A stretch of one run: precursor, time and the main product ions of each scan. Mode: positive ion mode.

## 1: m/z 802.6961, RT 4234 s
**60-100%** 608.8921, 746.9662
**25-60%** 545.6611, 546.6793, 574.7319, 785.0782
**5-25%** 552.7971, 573.8219, 745.9742, 785.9712

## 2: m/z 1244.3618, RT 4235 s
**60-100%** 608.8733, 636.8783, 637.9066
**25-60%** 609.8608
**5-25%** 658.7250, 659.6647, 683.7946, 684.7786

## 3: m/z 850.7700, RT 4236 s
**60-100%** 550.6682, 551.6554
**25-60%** 549.6497, 576.6885, 577.6850, 578.6944, 579.7236, 604.7578, 605.7318, 833.9866

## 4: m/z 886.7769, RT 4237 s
**60-100%** 587.7611, 589.7438, 601.7819, 870.0494
**25-60%** 615.7708
**5-25%** 561.7283, 575.7458, 577.7787, 603.7411, 852.0605

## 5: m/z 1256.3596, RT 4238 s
**60-100%** 649.0142, 669.8683, 695.9601, 697.9404
**25-60%** 617.8269, 651.7388, 652.8099, 653.8127, 673.0060, 1238.6017

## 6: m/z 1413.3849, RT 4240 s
**60-100%** 805.2124, 1395.6018
**25-60%** 707.9989, 806.0360, 813.8235, 826.9948, 852.9323, 1058.9117, 1365.7272
**5-25%** 810.6090

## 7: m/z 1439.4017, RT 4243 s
**60-100%** 831.3789, 853.0867, 878.8041, 1421.8920
**25-60%** 520.8571, 751.9412, 861.9238, 866.4407, 1194.6328, 1319.5372

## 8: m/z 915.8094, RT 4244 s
**60-100%** 898.2172, 899.0846
**25-60%** 897.2612
**5-25%** 577.8362, 591.8906, 604.6541, 616.0280, 860.0316, 880.2742, 881.2806

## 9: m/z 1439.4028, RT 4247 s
**60-100%** 834.1842
**25-60%** 833.1344
**5-25%** 819.8782, 839.0334, 1039.3610, 1173.8928, 1253.9960, 1381.7437, 1398.9255, 1422.7018

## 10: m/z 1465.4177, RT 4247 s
**60-100%** 879.9790, 1448.7485
**25-60%** 609.1152, 838.0751, 857.1169, 858.9615, 882.1097, 1048.9808, 1210.2828, 1462.8134

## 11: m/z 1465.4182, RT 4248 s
**60-100%** 856.2355, 857.1652, 879.1935, 1447.9384
**25-60%** 859.8977, 881.3728, 1071.6140, 1335.7959, 1405.4615, 1406.9034

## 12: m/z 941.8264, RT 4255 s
**60-100%** 924.2032
**25-60%** 923.1846, 925.1831
**5-25%** 602.8423, 603.8689, 640.9928, 642.8453, 885.9034, 906.2281, 910.2308

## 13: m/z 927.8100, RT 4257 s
**60-100%** 911.1105
**25-60%** 603.7787, 604.7727, 627.8175, 628.7957, 910.1201
**5-25%** 601.7807, 602.7831, 629.7898, 630.7963

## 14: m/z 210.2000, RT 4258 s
**60-100%** 138.1528
**5-25%** 138.7758, 153.2814

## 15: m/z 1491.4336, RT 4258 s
**60-100%** 1474.5029
**25-60%** 609.1169, 754.1514, 798.1127, 863.8418, 907.0129, 908.2202, 931.9924, 1432.4519, 1475.6307

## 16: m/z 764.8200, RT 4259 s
**60-100%** 730.0063, 746.9348, 747.9823
**5-25%** 608.9285, 690.0123, 712.0214, 729.1942, 748.6467
**0-5%** 652.1222

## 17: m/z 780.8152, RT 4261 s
**60-100%** 762.9984
**25-60%** 716.0205, 722.9521, 746.0056, 764.0433
**5-25%** 692.9952, 721.4733, 724.0210, 728.0802, 762.2188

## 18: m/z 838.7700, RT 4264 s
**60-100%** 95.0854, 184.0731, 564.5126, 565.5131, 579.5313
**25-60%** 97.1010, 240.8723, 373.3750, 578.5232, 771.9101

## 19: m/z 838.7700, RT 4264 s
**60-100%** 538.7108, 539.7119, 564.7455, 565.7401
**25-60%** 537.7739, 553.7191, 578.7761, 579.7500, 822.0514
**5-25%** 563.7517

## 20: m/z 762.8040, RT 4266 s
**60-100%** 184.0731
**5-25%** 185.0763, 186.0776, 744.8035
**0-5%** 109.1020, 123.1165

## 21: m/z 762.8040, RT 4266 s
**60-100%** 745.0609, 745.9679
**25-60%** 728.0482
**5-25%** 184.2069, 381.3497, 577.7611, 710.0890, 743.9485
**0-5%** 353.3225, 479.6809

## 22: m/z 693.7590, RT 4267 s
**60-100%** 675.9395, 676.9227
**25-60%** 675.0923
**5-25%** 328.3539, 608.9039, 628.9496, 646.9849, 647.9540, 658.8268, 663.9948

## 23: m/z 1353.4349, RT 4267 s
**60-100%** 747.0067, 767.8842
**25-60%** 741.9076, 749.7826, 750.9464, 766.9473, 768.9371, 794.0239, 1016.2399, 1336.6754

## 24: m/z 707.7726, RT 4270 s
**60-100%** 690.0051
**25-60%** 689.0164, 690.9592
**5-25%** 577.8475, 619.0107, 619.9904, 622.9463, 623.9978, 647.9817, 673.0071

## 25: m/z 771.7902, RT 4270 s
**60-100%** 754.0271
**5-25%** 463.5504, 477.7129, 533.7050, 561.7064, 589.7194, 603.8896, 715.9315, 735.9457, 753.0358

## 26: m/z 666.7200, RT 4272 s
**60-100%** 356.3888, 357.3914
**25-60%** 352.3922, 353.3965, 358.3945
**5-25%** 311.2960, 338.3746, 339.3814, 647.7282, 648.7375

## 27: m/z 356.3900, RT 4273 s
**60-100%** 227.1709, 269.2292, 284.2948, 314.2792, 324.3084
**25-60%** 177.2211, 325.3611, 326.3464, 336.6909, 340.7696

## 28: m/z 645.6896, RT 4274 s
**60-100%** 627.8258
**5-25%** 165.1945, 435.6687, 449.6947, 491.7589, 547.8057, 561.8645, 575.9120, 589.8630, 628.7841

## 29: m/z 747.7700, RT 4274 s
**60-100%** 730.0107
**5-25%** 184.1395, 243.3018, 606.8062, 711.9716, 729.0645, 731.0067
**0-5%** 687.9576, 689.2690

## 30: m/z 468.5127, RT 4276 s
**60-100%** 357.1763
**5-25%** 412.7368

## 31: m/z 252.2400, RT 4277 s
**60-100%** 153.1449
**25-60%** 195.2257
**0-5%** 210.1798

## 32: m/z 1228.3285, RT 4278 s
**60-100%** 609.8953, 621.8328, 624.6447, 652.9247
**25-60%** 608.9509, 620.8365, 668.7626, 680.7211, 1211.3480
**5-25%** 863.2865

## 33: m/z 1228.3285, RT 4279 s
**60-100%** 608.9817, 620.8361
**25-60%** 1210.5151
**5-25%** 624.8170, 625.8276, 638.8715, 640.7709, 666.7537, 667.7579, 1168.5706

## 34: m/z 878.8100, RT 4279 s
**60-100%** 578.7312, 579.7117
**25-60%** 577.7511, 604.7329, 605.7399, 862.0698
**5-25%** 580.4157, 603.7637, 692.9849, 861.3287

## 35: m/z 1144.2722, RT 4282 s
**60-100%** 1127.3833
**25-60%** 582.3317, 892.7070, 943.1188, 1085.3574, 1089.3279, 1128.9518
**5-25%** 793.8102, 890.8085, 1073.2780

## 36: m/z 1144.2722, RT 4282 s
**60-100%** 583.6141, 891.8273, 1126.3578
**25-60%** 582.5468, 820.2235, 1014.0441, 1056.2640, 1066.2050, 1081.1868, 1086.5170

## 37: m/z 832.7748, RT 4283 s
**60-100%** 267.2684
**25-60%** 184.0736, 239.2365
**5-25%** 295.2997, 323.3316, 336.7798, 665.8688, 668.7660, 734.5057, 814.8448

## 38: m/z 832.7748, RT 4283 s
**60-100%** 815.1659
**25-60%** 816.1061
**5-25%** 355.3624, 561.7745, 566.8544, 574.8068, 575.7408, 777.0510, 797.1727, 814.0028

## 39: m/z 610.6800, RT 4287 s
**60-100%** 591.9741
**5-25%** 592.9576

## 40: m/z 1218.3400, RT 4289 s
**60-100%** 609.6735
**25-60%** 608.6696, 610.6770

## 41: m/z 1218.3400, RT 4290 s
**60-100%** 609.9258
**25-60%** 608.9553, 610.8705

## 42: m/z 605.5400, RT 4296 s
**60-100%** 265.3134, 266.3347
**25-60%** 530.6744
**5-25%** 247.3113, 248.3058, 321.3937, 322.3985, 339.4100, 340.4055, 531.6633

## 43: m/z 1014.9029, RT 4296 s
**60-100%** 997.4282
**25-60%** 957.3214, 996.4515, 998.3564
**5-25%** 954.4802, 955.3652, 959.0247, 970.3765, 979.2563, 982.8936

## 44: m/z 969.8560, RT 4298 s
**60-100%** 952.2448
**25-60%** 951.2313, 953.2814
**5-25%** 650.9108, 667.9356, 668.8169, 910.1779, 912.3256, 933.3662, 934.2877

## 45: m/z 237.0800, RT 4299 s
**60-100%** 195.0362
**25-60%** 116.9681
**5-25%** 134.9786, 237.0832

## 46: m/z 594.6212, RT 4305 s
**60-100%** 548.8560
**5-25%** 549.6773

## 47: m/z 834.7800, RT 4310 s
**60-100%** 817.0786
**25-60%** 576.7840, 577.7699, 816.2297, 818.0985
**5-25%** 535.7466, 566.7755, 589.7689, 594.9781, 772.0555

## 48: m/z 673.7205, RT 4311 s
**60-100%** 655.9068
**5-25%** 151.1634, 449.7092, 463.6909, 477.6864, 505.7241, 519.6841, 561.8030, 589.8251, 603.9012

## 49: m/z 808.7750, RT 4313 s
**60-100%** 791.2166
**5-25%** 535.7738, 563.9457, 753.9519, 773.0703, 774.1627, 790.1595, 792.1805
**0-5%** 753.0300, 760.1469

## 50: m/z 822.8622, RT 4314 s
**60-100%** 805.0990
**25-60%** 523.5159, 549.7008, 551.7322, 577.6589, 806.0087
**5-25%** 758.1697, 765.0031, 767.1538, 770.1042

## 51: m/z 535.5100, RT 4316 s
**60-100%** 517.7205
**25-60%** 123.1402, 516.9505
**5-25%** 127.1594, 137.1550, 141.1315, 149.1598, 151.1585, 155.1848, 163.2125

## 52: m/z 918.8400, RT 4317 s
**60-100%** 618.8040, 619.8115, 902.1204
**25-60%** 591.7607, 603.7816, 604.7511, 605.7695, 617.8047, 901.1923
**5-25%** 592.7852

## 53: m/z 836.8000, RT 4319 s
**60-100%** 836.7964
**25-60%** 256.2182
**5-25%** 294.9173, 338.3812, 396.7372, 512.8351, 580.4474, 608.8378, 655.7757, 698.8552

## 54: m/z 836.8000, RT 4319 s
**60-100%** 819.0890, 820.1010
**25-60%** 535.7120, 563.7814
**5-25%** 536.7538, 537.8036, 564.8496, 565.7464, 781.0345, 818.3442

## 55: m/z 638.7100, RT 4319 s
**60-100%** 620.0237
**5-25%** 621.0417

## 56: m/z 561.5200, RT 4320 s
**60-100%** 543.7174
**5-25%** 123.1657, 135.0908, 151.1900, 544.7162
**0-5%** 149.1805

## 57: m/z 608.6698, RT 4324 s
**60-100%** 590.9125
**25-60%** 591.8972
**5-25%** 296.4589, 352.5494

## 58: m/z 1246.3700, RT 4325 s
**60-100%** 609.6738, 637.7052
**25-60%** 608.6697, 610.6774, 636.7014, 638.7081
**5-25%** 296.3310, 324.3620, 352.3935, 353.3972

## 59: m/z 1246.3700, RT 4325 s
**60-100%** 609.9269, 637.9548
**25-60%** 608.9397, 610.9097, 636.9829, 638.9227

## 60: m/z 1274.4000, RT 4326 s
**60-100%** 637.7054
**25-60%** 636.7017, 638.7085

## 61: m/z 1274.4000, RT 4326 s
**60-100%** 637.0192, 637.9462
**25-60%** 638.8942

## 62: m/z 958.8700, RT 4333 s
**60-100%** 658.8309, 659.8110, 941.1548, 942.1268
**25-60%** 604.7818, 630.8083, 631.8134, 632.8298, 657.8717
**5-25%** 633.8290

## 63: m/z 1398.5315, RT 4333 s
**60-100%** 762.8431, 763.8452
**5-25%** 636.7018, 637.7054

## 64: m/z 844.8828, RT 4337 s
**60-100%** 608.8970, 827.1436
**25-60%** 789.0776, 828.1229
**5-25%** 184.1324, 588.8401, 659.8947, 785.0383, 810.1871, 813.1733

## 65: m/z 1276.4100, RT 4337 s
**60-100%** 638.7078, 639.7106
**25-60%** 637.7050
**5-25%** 636.7007, 640.7150

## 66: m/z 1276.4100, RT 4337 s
**60-100%** 637.9523, 638.9269, 639.9249
**5-25%** 636.9713, 640.9183

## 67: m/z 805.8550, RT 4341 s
**60-100%** 790.0958
**25-60%** 772.1292, 789.1315
**5-25%** 550.7480, 748.8259, 770.9813
**0-5%** 746.9415, 788.3992

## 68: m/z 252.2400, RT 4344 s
**60-100%** 153.1584

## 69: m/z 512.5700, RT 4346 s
**60-100%** 357.3918, 358.3951
**5-25%** 356.3889

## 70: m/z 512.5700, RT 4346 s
**60-100%** 359.1917
**0-5%** 424.8390

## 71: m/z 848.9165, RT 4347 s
**60-100%** 831.1417, 832.0774
**25-60%** 549.6721, 575.7670, 577.6960, 814.1620
**5-25%** 551.8005, 793.0780, 796.1387, 830.1550

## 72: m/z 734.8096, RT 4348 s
**60-100%** 717.8961
**5-25%** 716.8020

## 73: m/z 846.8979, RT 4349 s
**60-100%** 564.8029, 590.8163, 829.1901
**25-60%** 563.7743, 661.8994, 812.1887, 830.0985
**5-25%** 578.8856, 589.7931, 811.2593

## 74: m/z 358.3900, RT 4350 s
**60-100%** 358.3954
**25-60%** 339.3819
**5-25%** 340.3855

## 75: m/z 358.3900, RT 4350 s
**60-100%** 273.1924, 298.2324, 314.7558, 323.3687, 325.9344, 342.3911
**25-60%** 228.2067, 232.8806, 285.1647, 303.3066

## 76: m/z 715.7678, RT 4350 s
**60-100%** 697.9360
**5-25%** 477.7905, 505.8577, 519.7382, 561.9370, 575.9110, 589.9407, 631.8478, 660.0287, 698.9795

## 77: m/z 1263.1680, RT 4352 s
**60-100%** 653.8292, 680.8778, 1080.5396, 1204.5690, 1206.5365, 1246.5378
**25-60%** 562.6641, 652.8289, 1234.1136, 1251.9984

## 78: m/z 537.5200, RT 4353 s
**60-100%** 281.3345, 520.1247
**25-60%** 504.2488
**5-25%** 127.1477, 141.1697, 155.1575, 408.7479, 409.6938, 518.7613, 520.8968

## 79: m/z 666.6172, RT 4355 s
**60-100%** 647.9413, 648.8688
**25-60%** 576.9197, 610.7364, 649.7932
**5-25%** 370.3302, 589.8243, 608.7684, 609.8480, 631.6923

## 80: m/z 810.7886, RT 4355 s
**60-100%** 135.0800, 184.0732, 517.4446
**25-60%** 109.1163, 168.0485, 241.7279, 434.9810, 485.1097, 643.7353, 792.8502

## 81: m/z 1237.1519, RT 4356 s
**60-100%** 652.7286, 1219.6338
**25-60%** 624.8069, 650.8896, 1177.5852
**5-25%** 596.6408, 651.4976, 680.8619, 919.3336, 1105.3041

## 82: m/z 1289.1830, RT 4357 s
**60-100%** 1271.5671
**25-60%** 714.8156
**5-25%** 474.4234, 522.2806, 579.0042, 636.8691, 702.6478, 951.6571, 1007.2709, 1229.5469

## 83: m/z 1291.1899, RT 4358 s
**60-100%** 1273.5339
**25-60%** 681.0581, 703.6322, 921.2891, 1231.7010, 1258.5240, 1263.5465, 1272.5923, 1281.7711
**5-25%** 1235.6464

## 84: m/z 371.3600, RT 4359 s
**60-100%** 162.2099
**25-60%** 136.1645, 149.1967, 164.1494, 216.2648, 247.2253, 329.3338

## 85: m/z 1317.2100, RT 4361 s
**60-100%** 784.8932, 1299.5076
**25-60%** 709.0278, 756.8868, 979.2189
**5-25%** 587.8691, 680.1865, 702.7632, 714.9935, 756.0157

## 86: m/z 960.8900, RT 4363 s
**60-100%** 660.8438, 661.8323
**25-60%** 604.7635, 605.7772, 632.8276, 659.8523, 943.1715, 944.1376
**5-25%** 603.7645, 633.8031

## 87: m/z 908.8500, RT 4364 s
**60-100%** 606.7527, 607.7401
**25-60%** 605.7681, 608.7720, 609.7701, 634.7843, 635.7955
**5-25%** 579.7606, 580.7297, 892.0675

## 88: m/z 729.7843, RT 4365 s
**60-100%** 711.9657
**5-25%** 390.3997, 460.7075, 474.6536, 547.7992, 575.7964, 589.8870, 645.8917, 673.9266, 703.0967

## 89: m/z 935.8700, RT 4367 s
**60-100%** 607.7493, 633.8093, 634.7831, 635.8144, 636.7778
**25-60%** 579.7243, 606.7347, 661.7961, 662.7910, 919.1470

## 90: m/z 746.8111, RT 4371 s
**60-100%** 564.8806, 729.0181, 729.9990
**25-60%** 605.7550
**5-25%** 184.2333, 688.8602, 711.0283, 712.0256, 718.2537, 728.1539

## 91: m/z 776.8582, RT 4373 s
**60-100%** 760.0951
**25-60%** 759.4832
**5-25%** 758.4872

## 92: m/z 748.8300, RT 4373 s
**60-100%** 731.0443, 731.9928
**5-25%** 244.2788, 730.0743
**0-5%** 566.5964, 690.9523, 714.1013

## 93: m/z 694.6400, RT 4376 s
**60-100%** 356.3889, 357.3917
**5-25%** 282.3163, 338.3778, 339.3812, 352.3919, 353.3959, 358.3946, 675.7522, 676.7686

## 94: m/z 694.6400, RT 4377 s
**60-100%** 676.0004, 676.9438, 677.8799
**25-60%** 369.4364
**5-25%** 300.3623, 590.8706, 596.8209, 633.9151, 636.4370, 638.7652

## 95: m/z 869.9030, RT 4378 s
**60-100%** 852.1589
**5-25%** 812.1686, 814.0831, 824.1049, 828.0840, 834.1112, 851.1017, 853.1007
**0-5%** 786.0261, 810.1552

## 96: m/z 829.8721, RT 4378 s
**60-100%** 812.1051
**5-25%** 770.1364, 772.2074, 773.9585, 780.1759, 788.0626, 794.0895, 798.0964, 813.1643
**0-5%** 577.5121

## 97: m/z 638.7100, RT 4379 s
**60-100%** 619.9948
**5-25%** 620.9641

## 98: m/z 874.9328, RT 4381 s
**60-100%** 840.1552
**25-60%** 857.1648, 858.2166
**5-25%** 550.7831, 575.6371, 638.9999, 689.9298, 822.0918, 839.1947, 856.1632

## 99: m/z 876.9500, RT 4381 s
**60-100%** 577.7793, 842.1547, 860.1671
**25-60%** 603.7935, 859.2842
**5-25%** 575.7903, 576.9242, 824.2916, 841.1184, 858.3589

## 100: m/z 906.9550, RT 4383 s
**60-100%** 605.8043
**25-60%** 607.7673, 633.8517, 635.8174, 889.2299
**5-25%** 521.7519, 549.7120, 577.7165, 661.9038, 890.0989

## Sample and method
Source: Homo sapiens
MS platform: LTQ Orbitrap Velos
Preparation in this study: MPLEx chloroform/methanol extraction of cell monolayers; lipid (organic) phase analysed by LC-MS/MS on an LTQ Orbitrap Velos, positive mode, HSS T3 column.
Method: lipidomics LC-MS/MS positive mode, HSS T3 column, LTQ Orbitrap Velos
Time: 48 h
Treatment: mock infection
Material: primary human airway epithelial cells
Project: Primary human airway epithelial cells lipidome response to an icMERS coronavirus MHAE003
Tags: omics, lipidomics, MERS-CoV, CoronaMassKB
